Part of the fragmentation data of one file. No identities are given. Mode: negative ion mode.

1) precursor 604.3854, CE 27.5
MZ  norm. int.
52.9071  100
285.8562  88
417.6946  88
101.9055  80
149.1501  80
70.0896  71

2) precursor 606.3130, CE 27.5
MZ  norm. int.
61.9883  100

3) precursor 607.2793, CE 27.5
MZ  norm. int.
116.9286  100
116.9726  12
99.9259  10
75.0087  6
117.0196  5
69.0931  4

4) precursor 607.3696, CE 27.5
MZ  norm. int.
89.0244  100
88.9880  40
571.2892  20
468.2487  7
60.9930  6
570.2855  5
179.9284  5
87.0086  5
572.1157  5
467.2461  4
78.9590  3

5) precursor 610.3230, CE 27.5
MZ  norm. int.
61.9883  100
574.1136  41
78.9591  21
572.1160  19
237.8467  11
206.8286  11
127.8701  8
235.8492  7
204.8326  6
279.2330  6
200.8811  6
251.8607  5
221.8520  5
242.8913  5
575.1155  5
407.1018  4
219.8554  3
447.2509  3
125.8732  3
162.8396  3

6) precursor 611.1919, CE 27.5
MZ  norm. int.
137.0244  100
93.0346  39

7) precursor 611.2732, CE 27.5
MZ  norm. int.
96.9601  100
79.9574  5
277.2174  4
78.9589  3

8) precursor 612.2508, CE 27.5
MZ  norm. int.
61.9883  100

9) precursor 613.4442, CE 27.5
MZ  norm. int.
295.2275  100
317.2094  50
613.4436  24
195.1388  17
277.2172  16
95.0501  6
278.1127  5
69.0909  3
361.1991  3

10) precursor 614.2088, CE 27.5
MZ  norm. int.
61.9883  100
228.1108  4
227.1077  4

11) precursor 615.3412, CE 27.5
MZ  norm. int.
96.9601  100
78.9590  8

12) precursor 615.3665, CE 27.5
MZ  norm. int.
441.5022  100
57.0343  78

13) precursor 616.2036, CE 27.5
MZ  norm. int.
61.9883  100

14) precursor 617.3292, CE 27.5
MZ  norm. int.
59.0138  100
103.0149  78
96.9600  39
78.9590  14
355.3499  6
305.7432  6
105.8530  5
61.9881  5
469.8203  5
158.8514  5

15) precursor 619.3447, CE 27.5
MZ  norm. int.
59.0138  100
103.0149  65
96.9600  20
486.9155  5
464.3273  4
401.6953  4
573.3036  4
316.2104  4
462.3875  4
255.9136  4
263.7762  4
599.2759  4
58.0816  3

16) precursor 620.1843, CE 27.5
MZ  norm. int.
191.0560  100
353.0875  14
85.0293  4

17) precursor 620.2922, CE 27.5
MZ  norm. int.
61.9883  100
525.2704  18
197.1184  9
209.1180  6
557.2946  5

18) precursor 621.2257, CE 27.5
MZ  norm. int.
405.1707  100
179.0716  45
164.0479  24
146.0370  22
360.1384  18
375.1599  16
161.0613  13
227.1079  11
61.9883  11
258.1616  10
374.9980  10
217.0022  9
66.0485  9
177.0550  9
237.0916  9
81.0388  8
125.8728  7

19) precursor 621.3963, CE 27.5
MZ  norm. int.
59.0138  100
103.0149  81

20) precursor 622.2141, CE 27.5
MZ  norm. int.
417.1555  100
257.1184  59
181.0506  47
166.0269  35
387.1078  9
151.0035  9
402.1320  8
137.0245  7
418.1587  7
59.0137  6
136.0534  5
120.9962  5
219.0661  4
401.1627  3
371.1142  3

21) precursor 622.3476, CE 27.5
MZ  norm. int.
59.0138  100
103.0150  99
69.0894  4

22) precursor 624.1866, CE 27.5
MZ  norm. int.
283.0610  100
61.9883  40
240.0427  25
268.0378  17
561.1904  17
212.0474  10
301.0712  9
224.0481  7
239.0713  5
196.0529  5
239.0363  5
267.0309  5
197.0608  4
211.0399  4
252.0430  4

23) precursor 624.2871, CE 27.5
MZ  norm. int.
61.9883  100

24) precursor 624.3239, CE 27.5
MZ  norm. int.
61.9883  100

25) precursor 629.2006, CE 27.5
MZ  norm. int.
61.9883  100
269.1180  65
629.2012  52
254.0947  23
431.1707  23
59.0137  8
96.9600  5
71.0137  4
269.0891  4
161.0240  4
135.0450  3

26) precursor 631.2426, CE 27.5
MZ  norm. int.
116.9286  100
116.9725  13
99.9258  13
117.0193  4

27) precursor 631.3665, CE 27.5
MZ  norm. int.
59.0138  100
141.0170  69
96.9932  4

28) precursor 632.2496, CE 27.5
MZ  norm. int.
61.9883  100

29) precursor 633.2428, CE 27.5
MZ  norm. int.
96.9601  100
175.0248  5
457.1356  3

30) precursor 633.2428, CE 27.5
MZ  norm. int.
96.9601  100
175.0248  5
457.1356  3

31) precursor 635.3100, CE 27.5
MZ  norm. int.
116.9285  100
99.9258  10
116.9723  7

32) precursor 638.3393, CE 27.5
MZ  norm. int.
61.9883  100

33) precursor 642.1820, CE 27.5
MZ  norm. int.
146.0612  100
352.1029  32
190.0508  18
289.0716  12
191.0559  9
450.0912  5
144.0455  4

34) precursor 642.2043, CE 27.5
MZ  norm. int.
61.9883  100

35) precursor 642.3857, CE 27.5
MZ  norm. int.
61.9883  100

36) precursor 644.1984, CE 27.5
MZ  norm. int.
61.9883  100

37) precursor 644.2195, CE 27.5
MZ  norm. int.
61.9883  100

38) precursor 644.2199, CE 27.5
MZ  norm. int.
61.9883  100

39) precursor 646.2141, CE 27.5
MZ  norm. int.
61.9883  100

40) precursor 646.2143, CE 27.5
MZ  norm. int.
61.9883  100

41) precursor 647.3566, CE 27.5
MZ  norm. int.
647.3593  100
61.9883  94
365.2697  53
209.1170  48
292.7871  39
71.0054  38
451.3942  37
262.8115  37

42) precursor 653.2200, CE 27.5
MZ  norm. int.
61.9883  100

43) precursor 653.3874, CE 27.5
MZ  norm. int.
61.9883  100

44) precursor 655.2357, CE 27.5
MZ  norm. int.
61.9883  100

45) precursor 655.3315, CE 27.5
MZ  norm. int.
59.0138  100
141.0170  72
595.2913  15
78.9590  10
152.9958  10
96.9930  9
279.2334  8
597.2922  3

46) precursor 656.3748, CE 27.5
MZ  norm. int.
99.9258  100
362.1553  47
376.1345  14
115.9208  12
100.9336  7
360.1398  5
344.1449  4
363.1568  4
116.9286  3

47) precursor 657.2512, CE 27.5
MZ  norm. int.
61.9883  100

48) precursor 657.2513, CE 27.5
MZ  norm. int.
61.9883  100

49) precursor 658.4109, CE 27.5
MZ  norm. int.
61.9883  100
203.6801  46
120.9527  45
644.9422  43
468.5879  41
71.4199  41
57.1702  40
169.7575  40
124.5625  39
209.3013  37
50.5216  35

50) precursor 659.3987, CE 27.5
MZ  norm. int.
59.0137  100
141.0169  68
96.9932  4

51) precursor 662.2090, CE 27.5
MZ  norm. int.
146.0612  100
190.0509  17
514.2079  15
59.0138  8
144.0454  6
618.2200  5
558.1981  5

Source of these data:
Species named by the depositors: Stemona japonica
Mass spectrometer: Q Exactive
Study: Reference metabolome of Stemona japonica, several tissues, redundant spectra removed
